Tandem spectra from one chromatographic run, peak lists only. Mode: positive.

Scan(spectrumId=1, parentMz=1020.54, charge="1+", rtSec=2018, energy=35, mz=np.array([389.17, 488.35, 571.11, 670.41, 688.23, 739.30, 757.37, 775.35, 803.43, 820.43, 851.87, 852.49, 870.35, 888.19, 905.70, 985.15, 998.00, 1001.99, 1002.99]), intensity=np.array([11, 11, 7, 49, 20, 18, 6, 4, 5, 100, 7, 34, 17, 11, 8, 5, 5, 29, 15]))

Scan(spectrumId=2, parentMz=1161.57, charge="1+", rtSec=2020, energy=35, mz=np.array([390.33, 407.31, 583.27, 625.32, 643.37, 697.93, 712.24, 726.23, 747.46, 754.18, 767.61, 772.41, 811.29, 841.51, 859.30, 867.58, 940.51, 947.53, 970.65, 975.31, 1015.19, 1024.90, 1043.84, 1046.55, 1094.52, 1125.36, 1143.33, 1144.45]), intensity=np.array([7, 8, 8, 7, 10, 25, 6, 7, 10, 22, 6, 20, 31, 27, 8, 10, 47, 7, 9, 17, 6, 12, 9, 53, 7, 11, 57, 100]))

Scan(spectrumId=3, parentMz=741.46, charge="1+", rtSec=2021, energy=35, mz=np.array([605.04, 612.85, 619.00, 626.96, 645.17, 646.73, 647.75, 652.59, 653.42, 654.56, 668.90, 670.50, 677.32, 682.01, 683.33, 694.64, 696.01, 697.02, 698.06, 702.89, 704.96, 705.87, 713.20, 720.95, 722.07, 722.95, 724.22, 725.03]), intensity=np.array([10, 8, 8, 29, 6, 9, 6, 4, 4, 5, 5, 40, 6, 11, 6, 6, 7, 14, 4, 9, 18, 4, 5, 17, 9, 100, 44, 7]))

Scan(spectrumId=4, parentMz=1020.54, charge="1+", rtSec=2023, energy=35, mz=np.array([389.27, 488.11, 571.38, 670.29, 688.40, 739.25, 757.27, 775.42, 803.48, 819.93, 820.56, 851.83, 852.51, 870.33, 888.46, 984.55, 985.35, 1001.62, 1002.53, 1003.43]), intensity=np.array([14, 15, 10, 51, 22, 21, 9, 7, 10, 9, 100, 6, 31, 19, 10, 5, 6, 6, 13, 7]))

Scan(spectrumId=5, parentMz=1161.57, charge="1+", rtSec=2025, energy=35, mz=np.array([583.37, 632.39, 680.20, 684.31, 698.39, 747.49, 754.27, 772.46, 792.89, 793.58, 805.38, 811.39, 841.29, 859.18, 923.21, 940.31, 1046.66, 1047.56, 1124.19, 1125.44, 1126.56, 1133.33, 1135.66, 1140.84, 1142.16, 1142.90, 1143.69, 1144.57]), intensity=np.array([11, 13, 9, 8, 21, 22, 10, 28, 10, 12, 9, 11, 34, 9, 9, 37, 45, 9, 8, 18, 10, 11, 8, 12, 12, 34, 60, 100]))

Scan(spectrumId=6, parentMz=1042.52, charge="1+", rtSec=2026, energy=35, mz=np.array([882.52, 927.76, 1012.66, 1023.75, 1024.95, 1025.67]), intensity=np.array([7, 8, 4, 8, 17, 100]))

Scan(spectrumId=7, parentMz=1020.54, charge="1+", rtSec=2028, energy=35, mz=np.array([389.16, 488.39, 560.24, 571.14, 670.31, 688.33, 739.35, 757.36, 803.46, 820.49, 852.28, 853.45, 870.43, 888.49, 984.17, 985.39, 1001.75, 1002.64, 1003.57]), intensity=np.array([13, 9, 4, 7, 64, 26, 20, 11, 11, 100, 53, 4, 24, 9, 6, 8, 7, 13, 9]))

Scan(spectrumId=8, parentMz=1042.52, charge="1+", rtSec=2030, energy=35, mz=np.array([882.67, 910.62, 928.39, 1023.88, 1025.51]), intensity=np.array([7, 6, 5, 5, 100]))

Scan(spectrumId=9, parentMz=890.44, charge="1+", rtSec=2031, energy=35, mz=np.array([412.94, 483.20, 520.18, 525.92, 646.35, 668.45, 669.32, 709.98, 746.36, 753.90, 754.89, 761.66, 775.79, 789.62, 795.93, 826.77, 836.33, 843.56, 845.92, 850.32, 851.97, 853.90, 860.57, 868.64, 870.45, 871.70, 872.42, 873.17]), intensity=np.array([5, 5, 6, 8, 32, 4, 7, 5, 13, 23, 9, 5, 38, 4, 6, 10, 8, 16, 13, 5, 7, 29, 6, 6, 9, 54, 100, 11]))

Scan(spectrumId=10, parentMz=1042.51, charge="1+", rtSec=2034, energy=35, mz=np.array([882.45, 927.69, 928.60, 995.66, 1023.39, 1024.89, 1025.58]), intensity=np.array([5, 4, 7, 4, 8, 18, 100]))

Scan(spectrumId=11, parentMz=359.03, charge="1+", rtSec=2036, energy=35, mz=np.array([229.06, 243.19, 244.92, 264.95, 271.22, 286.94, 313.13, 314.92, 317.79, 323.17, 326.98, 330.22, 338.99, 340.27, 340.99, 341.80, 358.95]), intensity=np.array([6, 12, 8, 5, 7, 6, 4, 15, 4, 5, 4, 7, 7, 39, 100, 9, 6]))

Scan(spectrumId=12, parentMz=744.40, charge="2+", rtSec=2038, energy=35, mz=np.array([584.32, 607.96, 629.93, 649.96, 650.92, 659.34, 660.16, 679.95, 684.91, 688.09, 697.70, 698.89, 706.19, 707.93, 713.12, 723.84, 724.93, 725.97, 726.91, 735.10, 775.35, 828.37, 904.48, 905.55, 1003.60, 1074.46, 1075.59, 1189.61]), intensity=np.array([29, 14, 29, 10, 13, 25, 36, 10, 11, 18, 10, 9, 10, 16, 10, 24, 12, 100, 27, 11, 10, 13, 33, 10, 23, 14, 9, 15]))

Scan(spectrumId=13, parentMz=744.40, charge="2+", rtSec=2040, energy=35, mz=np.array([584.32, 607.96, 629.75, 649.79, 659.20, 660.27, 680.18, 688.00, 697.53, 699.88, 707.15, 708.04, 709.03, 723.98, 724.99, 726.00, 726.85, 735.47, 775.51, 828.30, 904.51, 1003.51, 1074.67, 1075.64, 1098.38, 1189.60, 1190.70, 1284.66]), intensity=np.array([20, 10, 23, 10, 10, 25, 9, 10, 11, 11, 8, 19, 8, 11, 21, 100, 34, 8, 14, 11, 43, 20, 20, 8, 8, 18, 12, 14]))

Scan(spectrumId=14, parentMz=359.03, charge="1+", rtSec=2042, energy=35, mz=np.array([228.84, 243.08, 245.16, 265.09, 270.04, 271.11, 287.11, 315.00, 317.93, 323.07, 330.09, 331.00, 339.07, 340.09, 340.99, 341.92, 358.84]), intensity=np.array([5, 11, 5, 7, 8, 6, 7, 15, 5, 5, 8, 4, 10, 22, 100, 10, 8]))

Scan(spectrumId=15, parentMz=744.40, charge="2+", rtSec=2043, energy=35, mz=np.array([584.33, 607.94, 609.03, 622.19, 629.98, 642.79, 650.07, 650.94, 659.22, 660.05, 672.59, 681.15, 684.60, 697.91, 699.15, 700.13, 706.06, 707.69, 708.67, 716.09, 723.90, 725.20, 726.04, 726.96, 735.37, 904.40, 1003.57, 1189.60]), intensity=np.array([9, 16, 8, 6, 26, 7, 14, 12, 17, 8, 12, 7, 15, 12, 7, 15, 9, 19, 9, 7, 17, 26, 100, 30, 10, 16, 6, 15]))

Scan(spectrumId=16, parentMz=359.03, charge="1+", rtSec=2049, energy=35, mz=np.array([229.04, 243.15, 265.19, 269.10, 269.91, 271.09, 286.95, 314.07, 315.13, 318.00, 322.95, 326.95, 330.17, 331.11, 339.03, 340.41, 341.08, 342.13, 359.08]), intensity=np.array([6, 9, 5, 6, 5, 4, 5, 5, 15, 5, 6, 9, 7, 5, 8, 36, 100, 6, 7]))

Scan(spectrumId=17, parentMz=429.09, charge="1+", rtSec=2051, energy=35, mz=np.array([307.07, 335.05, 341.02, 357.11, 358.72, 382.94, 384.14, 385.00, 385.97, 387.89, 393.03, 400.29, 401.17, 409.00, 410.18, 410.98, 412.01, 428.93]), intensity=np.array([5, 8, 83, 8, 6, 7, 5, 13, 7, 5, 9, 5, 8, 9, 26, 100, 13, 7]))

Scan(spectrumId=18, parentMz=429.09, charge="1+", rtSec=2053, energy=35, mz=np.array([315.19, 335.05, 341.10, 356.96, 358.75, 371.02, 383.09, 384.91, 386.04, 387.55, 393.06, 400.99, 409.11, 410.28, 411.04, 412.01, 428.94]), intensity=np.array([5, 8, 87, 7, 7, 5, 4, 22, 5, 8, 11, 6, 9, 34, 100, 10, 12]))

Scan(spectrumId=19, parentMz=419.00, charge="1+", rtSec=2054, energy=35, mz=np.array([262.13, 325.09, 330.01, 331.04, 347.06, 358.29, 359.11, 373.29, 374.94, 376.09, 378.00, 381.04, 382.04, 382.98, 390.98, 398.26, 399.23, 400.43, 401.14, 402.31, 403.21, 419.12]), intensity=np.array([7, 13, 6, 5, 4, 6, 8, 6, 27, 6, 7, 4, 6, 8, 9, 6, 15, 63, 100, 7, 7, 6]))

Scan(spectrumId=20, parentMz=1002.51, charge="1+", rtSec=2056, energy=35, mz=np.array([360.30, 489.29, 496.23, 514.33, 557.32, 625.33, 643.25, 670.27, 703.45, 722.55, 739.50, 740.38, 757.48, 802.39, 818.47, 820.37, 821.35, 828.40, 838.40, 839.44, 856.42, 874.57, 887.55, 966.29, 967.52, 984.01, 984.64, 985.63]), intensity=np.array([13, 21, 10, 13, 10, 14, 30, 16, 57, 15, 10, 27, 40, 36, 14, 10, 30, 21, 39, 26, 100, 11, 13, 18, 13, 38, 70, 50]))

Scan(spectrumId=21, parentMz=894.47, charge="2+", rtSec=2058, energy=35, mz=np.array([489.30, 540.32, 621.21, 639.26, 657.30, 750.23, 768.32, 786.34, 787.49, 1002.49, 1113.61, 1131.58, 1230.73, 1359.76, 1641.64]), intensity=np.array([4, 6, 5, 15, 8, 12, 28, 14, 6, 100, 5, 46, 25, 9, 13]))

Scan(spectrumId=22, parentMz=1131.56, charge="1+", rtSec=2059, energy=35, mz=np.array([703.43, 905.51, 967.46, 1002.61, 1095.67, 1113.55]), intensity=np.array([6, 4, 10, 12, 4, 100]))

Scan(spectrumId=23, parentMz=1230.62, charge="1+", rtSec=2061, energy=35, mz=np.array([489.27, 607.17, 625.16, 643.36, 703.41, 740.36, 757.44, 818.41, 821.48, 838.48, 839.49, 856.43, 967.48, 984.63, 985.58, 1002.49, 1049.64, 1066.49, 1067.55, 1084.49, 1194.55, 1212.62, 1213.56]), intensity=np.array([6, 5, 5, 6, 18, 4, 6, 4, 4, 5, 5, 16, 9, 10, 15, 100, 6, 9, 9, 20, 4, 18, 13]))

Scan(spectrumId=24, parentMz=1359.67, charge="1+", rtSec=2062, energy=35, mz=np.array([703.37, 1002.57, 1195.55, 1341.65]), intensity=np.array([7, 15, 7, 100]))

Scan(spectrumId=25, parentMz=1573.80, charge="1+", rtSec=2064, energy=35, mz=np.array([607.21, 625.19, 643.45, 703.44, 757.43, 838.64, 856.44, 967.43, 984.57, 985.56, 1002.59, 1113.50, 1131.58, 1196.55, 1214.60, 1230.57, 1341.79, 1359.68, 1391.53, 1392.59, 1409.65, 1410.66, 1427.72, 1529.71, 1537.59, 1538.71, 1555.78, 1556.88]), intensity=np.array([6, 6, 6, 30, 10, 10, 15, 10, 16, 16, 100, 8, 11, 6, 7, 27, 8, 14, 7, 5, 14, 6, 19, 26, 9, 8, 49, 20]))

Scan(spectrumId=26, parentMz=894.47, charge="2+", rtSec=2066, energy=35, mz=np.array([540.30, 621.22, 639.31, 657.37, 750.29, 768.34, 786.37, 787.48, 1002.54, 1113.55, 1131.55, 1230.61, 1359.62, 1641.72]), intensity=np.array([7, 6, 14, 6, 13, 27, 16, 7, 100, 5, 54, 24, 10, 12]))

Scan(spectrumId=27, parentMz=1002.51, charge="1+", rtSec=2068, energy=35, mz=np.array([360.23, 471.36, 489.24, 496.20, 514.13, 557.36, 607.22, 625.35, 643.27, 703.34, 722.37, 739.40, 740.34, 757.37, 802.44, 818.47, 820.59, 821.55, 828.40, 838.38, 839.40, 856.44, 874.48, 966.61, 967.53, 983.92, 984.53, 985.56]), intensity=np.array([9, 8, 15, 8, 11, 8, 8, 14, 21, 43, 12, 12, 21, 24, 8, 12, 8, 29, 16, 36, 26, 100, 11, 12, 8, 15, 65, 43]))

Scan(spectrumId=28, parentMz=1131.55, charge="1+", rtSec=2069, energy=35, mz=np.array([703.40, 967.44, 1002.62, 1095.51, 1113.52]), intensity=np.array([7, 10, 14, 5, 100]))

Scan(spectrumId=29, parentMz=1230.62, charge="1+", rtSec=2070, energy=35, mz=np.array([489.41, 607.12, 625.34, 643.49, 703.39, 757.37, 838.45, 839.48, 853.30, 856.38, 967.56, 968.61, 984.49, 985.43, 1002.56, 1066.43, 1067.40, 1084.47, 1194.69, 1212.53, 1213.68]), intensity=np.array([6, 4, 5, 7, 21, 5, 6, 5, 4, 21, 9, 6, 11, 15, 100, 9, 11, 23, 5, 21, 14]))

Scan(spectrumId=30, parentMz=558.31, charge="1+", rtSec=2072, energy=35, mz=np.array([344.25, 411.27, 512.13, 522.18, 530.37, 540.20]), intensity=np.array([6, 4, 4, 23, 8, 100]))

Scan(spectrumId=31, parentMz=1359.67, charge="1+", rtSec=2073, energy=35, mz=np.array([703.57, 1002.54, 1195.47, 1341.62]), intensity=np.array([5, 16, 6, 100]))

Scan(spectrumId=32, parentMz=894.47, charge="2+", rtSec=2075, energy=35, mz=np.array([540.34, 621.23, 639.30, 657.20, 750.32, 767.90, 768.53, 786.29, 787.33, 1002.54, 1113.54, 1131.58, 1230.68, 1359.68, 1641.74]), intensity=np.array([6, 6, 14, 9, 11, 6, 23, 16, 8, 100, 5, 54, 27, 9, 14]))

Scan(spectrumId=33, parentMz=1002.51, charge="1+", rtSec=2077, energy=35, mz=np.array([360.26, 471.30, 489.33, 496.31, 514.18, 557.19, 625.39, 643.31, 670.33, 703.38, 739.25, 740.29, 757.48, 802.52, 818.42, 821.34, 828.45, 838.40, 839.40, 852.24, 856.36, 874.67, 887.48, 966.50, 967.49, 983.95, 984.57, 985.46]), intensity=np.array([9, 10, 15, 10, 11, 9, 14, 23, 8, 46, 17, 23, 28, 15, 14, 25, 21, 34, 23, 9, 100, 9, 10, 12, 8, 29, 64, 46]))

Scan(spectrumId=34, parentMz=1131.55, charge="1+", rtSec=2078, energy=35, mz=np.array([703.42, 905.44, 967.49, 1002.47, 1095.61, 1112.88, 1113.59]), intensity=np.array([6, 4, 11, 15, 6, 13, 100]))

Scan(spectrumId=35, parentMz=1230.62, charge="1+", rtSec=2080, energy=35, mz=np.array([489.28, 625.32, 643.36, 703.44, 757.45, 838.39, 839.41, 856.49, 871.38, 967.37, 968.45, 984.54, 985.63, 1002.52, 1066.45, 1067.35, 1084.62, 1194.67, 1211.25, 1212.47, 1213.59]), intensity=np.array([6, 4, 7, 19, 8, 6, 5, 18, 4, 12, 7, 12, 15, 100, 9, 12, 20, 4, 7, 30, 13]))

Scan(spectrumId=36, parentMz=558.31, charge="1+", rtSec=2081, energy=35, mz=np.array([283.10, 344.30, 412.17, 486.20, 521.62, 522.26, 523.19, 530.23, 540.17, 541.21]), intensity=np.array([4, 5, 10, 6, 4, 21, 9, 9, 100, 26]))

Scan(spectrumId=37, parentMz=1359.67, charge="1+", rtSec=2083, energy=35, mz=np.array([703.46, 1002.54, 1195.56, 1323.51, 1341.62]), intensity=np.array([5, 10, 7, 7, 100]))

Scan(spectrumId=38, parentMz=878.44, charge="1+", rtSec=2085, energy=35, mz=np.array([480.25, 551.35, 579.28, 647.45, 650.43, 651.40, 664.39, 666.36, 692.42, 741.38, 744.44, 747.38, 748.43, 749.45, 761.41, 762.45, 763.53, 764.91, 765.51, 779.42, 832.71, 833.54, 842.60, 843.49, 850.44, 859.90, 860.63, 861.51]), intensity=np.array([6, 12, 8, 4, 8, 6, 12, 6, 9, 5, 4, 7, 6, 6, 18, 5, 9, 14, 51, 14, 8, 16, 7, 17, 67, 10, 100, 92]))

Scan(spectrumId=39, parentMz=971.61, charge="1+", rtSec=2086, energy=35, mz=np.array([359.27, 367.23, 383.07, 413.20, 458.37, 481.42, 482.20, 495.56, 496.22, 500.25, 514.21, 524.15, 526.37, 568.33, 594.60, 595.27, 609.30, 613.29, 658.41, 681.39, 694.37, 698.33, 708.30, 712.36, 726.35, 807.45, 825.41, 953.48]), intensity=np.array([7, 9, 5, 8, 14, 8, 18, 5, 32, 5, 9, 6, 9, 6, 13, 100, 7, 41, 8, 11, 15, 9, 63, 14, 43, 16, 18, 5]))

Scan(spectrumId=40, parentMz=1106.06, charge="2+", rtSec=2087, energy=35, mz=np.array([403.16, 551.33, 664.45, 779.46, 878.43, 879.46, 956.72, 991.61, 997.86, 1033.27, 1088.94, 1091.60, 1092.61, 1220.62, 1221.64, 1333.68, 1334.71, 1420.73, 1432.77, 1433.78, 1547.77, 1548.79, 1660.89, 1695.83, 1774.92, 1775.93, 1808.91, 1809.91]), intensity=np.array([14, 15, 32, 42, 57, 14, 56, 45, 16, 14, 42, 100, 29, 59, 20, 93, 38, 18, 62, 28, 73, 57, 23, 18, 19, 16, 33, 21]))

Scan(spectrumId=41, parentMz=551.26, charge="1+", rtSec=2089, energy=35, mz=np.array([249.04, 252.12, 324.11, 347.27, 363.14, 365.28, 381.28, 437.18, 438.21, 506.31, 515.21, 516.24, 523.41, 533.23, 534.27]), intensity=np.array([4, 23, 4, 9, 8, 4, 5, 9, 11, 12, 4, 14, 27, 45, 100]))

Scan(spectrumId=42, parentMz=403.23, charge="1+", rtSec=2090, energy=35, mz=np.array([129.01, 147.10, 169.09, 186.02, 200.08, 218.16, 239.17, 240.13, 257.06, 289.14, 368.27, 384.25, 385.23, 386.23]), intensity=np.array([5, 7, 4, 22, 5, 17, 6, 4, 23, 6, 14, 8, 29, 100]))

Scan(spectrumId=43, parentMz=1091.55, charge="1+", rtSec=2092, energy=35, mz=np.array([403.16, 516.35, 557.35, 628.30, 663.34, 671.34, 672.34, 769.37, 774.54, 786.35, 791.66, 798.29, 823.27, 839.49, 840.38, 856.83, 857.54, 874.39, 910.65, 911.41, 920.55, 927.77, 928.53, 945.38, 1056.37, 1072.44, 1073.60, 1074.56]), intensity=np.array([24, 20, 10, 8, 17, 8, 21, 9, 14, 12, 13, 8, 8, 15, 21, 19, 26, 23, 14, 24, 10, 20, 32, 20, 15, 11, 39, 100]))

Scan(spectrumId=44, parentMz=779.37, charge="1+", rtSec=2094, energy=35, mz=np.array([252.24, 437.30, 480.25, 533.31, 534.27, 551.30, 552.33, 591.34, 593.39, 609.28, 619.40, 631.31, 636.37, 646.37, 647.36, 648.38, 649.37, 664.35, 666.24, 707.44, 733.56, 734.41, 743.63, 744.46, 751.44, 761.34, 762.37]), intensity=np.array([5, 11, 25, 5, 15, 34, 5, 7, 4, 4, 5, 4, 6, 8, 14, 8, 7, 40, 48, 5, 6, 15, 8, 19, 41, 76, 100]))

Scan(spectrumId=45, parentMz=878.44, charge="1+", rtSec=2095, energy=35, mz=np.array([480.21, 551.36, 579.37, 650.42, 651.40, 664.33, 666.40, 692.40, 741.53, 746.69, 747.49, 748.45, 749.56, 761.40, 762.44, 763.44, 764.62, 765.42, 779.44, 832.63, 833.50, 842.47, 843.50, 850.51, 860.36, 861.39]), intensity=np.array([6, 10, 6, 7, 5, 12, 7, 10, 4, 4, 5, 5, 6, 16, 5, 9, 6, 52, 13, 7, 14, 5, 15, 59, 83, 100]))

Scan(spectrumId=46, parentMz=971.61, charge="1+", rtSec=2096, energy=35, mz=np.array([359.34, 367.08, 413.18, 458.36, 482.12, 496.18, 500.29, 514.20, 524.14, 526.31, 568.26, 585.31, 595.16, 609.26, 613.32, 625.30, 658.49, 667.27, 681.36, 694.36, 698.32, 708.27, 712.30, 726.47, 771.50, 807.42, 825.49, 953.23]), intensity=np.array([6, 10, 8, 11, 17, 32, 6, 8, 4, 5, 6, 6, 100, 6, 37, 5, 7, 6, 11, 13, 8, 58, 15, 37, 4, 15, 15, 5]))

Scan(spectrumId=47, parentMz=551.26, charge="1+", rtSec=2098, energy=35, mz=np.array([249.17, 252.06, 324.25, 347.27, 363.16, 365.23, 381.15, 437.24, 438.20, 505.73, 506.37, 516.33, 523.22, 533.25, 534.25]), intensity=np.array([5, 23, 4, 9, 7, 5, 5, 10, 11, 5, 10, 12, 29, 38, 100]))

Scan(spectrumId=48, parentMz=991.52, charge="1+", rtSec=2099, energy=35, mz=np.array([551.43, 649.44, 664.31, 666.22, 692.38, 761.35, 763.41, 764.46, 777.38, 779.53, 805.39, 832.51, 850.42, 860.48, 861.47, 862.53, 874.43, 876.53, 878.38, 892.48, 945.83, 946.61, 947.65, 956.54, 963.51, 972.92, 973.61, 974.58]), intensity=np.array([10, 6, 13, 6, 8, 8, 9, 7, 12, 7, 14, 5, 6, 23, 10, 10, 5, 10, 100, 23, 9, 16, 5, 15, 73, 8, 96, 99]))

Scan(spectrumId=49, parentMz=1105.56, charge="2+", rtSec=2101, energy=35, mz=np.array([417.22, 530.40, 663.50, 664.36, 677.43, 779.49, 788.55, 805.59, 857.47, 878.53, 928.42, 956.73, 991.58, 1087.80, 1088.73, 1089.74, 1091.58, 1092.61, 1220.62, 1333.68, 1334.81, 1432.69, 1433.72, 1547.82, 1548.83, 1660.80, 1661.69, 1808.91]), intensity=np.array([18, 11, 10, 20, 11, 26, 13, 21, 15, 28, 15, 29, 28, 24, 100, 28, 49, 22, 36, 50, 24, 34, 15, 45, 32, 11, 10, 16]))

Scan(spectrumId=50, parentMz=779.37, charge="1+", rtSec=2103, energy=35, mz=np.array([252.11, 347.23, 437.18, 480.24, 533.34, 534.29, 551.29, 552.34, 591.31, 619.38, 631.40, 636.37, 646.35, 647.36, 648.36, 649.32, 664.38, 665.77, 666.42, 707.37, 733.53, 734.41, 743.51, 744.39, 751.38, 760.86, 761.48, 762.41]), intensity=np.array([5, 5, 13, 28, 5, 15, 34, 5, 6, 6, 5, 6, 8, 15, 8, 6, 39, 11, 35, 6, 6, 16, 9, 20, 40, 9, 68, 100]))

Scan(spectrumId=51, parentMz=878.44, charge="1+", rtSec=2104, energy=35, mz=np.array([480.32, 551.30, 579.55, 647.34, 650.39, 651.39, 664.38, 666.31, 692.40, 733.49, 741.31, 744.38, 747.45, 748.37, 749.50, 761.44, 762.46, 763.54, 765.41, 779.45, 832.71, 833.53, 842.50, 843.43, 850.45, 860.49, 861.51]), intensity=np.array([6, 13, 5, 4, 8, 6, 14, 7, 8, 4, 5, 4, 6, 5, 6, 16, 6, 11, 58, 14, 7, 16, 4, 16, 63, 90, 100]))

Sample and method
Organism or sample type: Homo sapiens
Mass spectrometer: Thermo LTQ XL
Study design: In-gel proteomic characterization of pooled exercise-induced sweat to deepen coverage of the sweat protein content. Pooled sweat was separated on two SDS-PAGE gels with different loading (peptide-based vs protein-based), and gel slices were analysed.
Run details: method: gel loaded with 175ug_Peptide; treatment: exercise on treadmill; fraction: gel slice 10; material: sweat; chromatography: Reversed phase; Easy-Spray PepMap 50µm x 150µm, 100Å, 2µm
Title: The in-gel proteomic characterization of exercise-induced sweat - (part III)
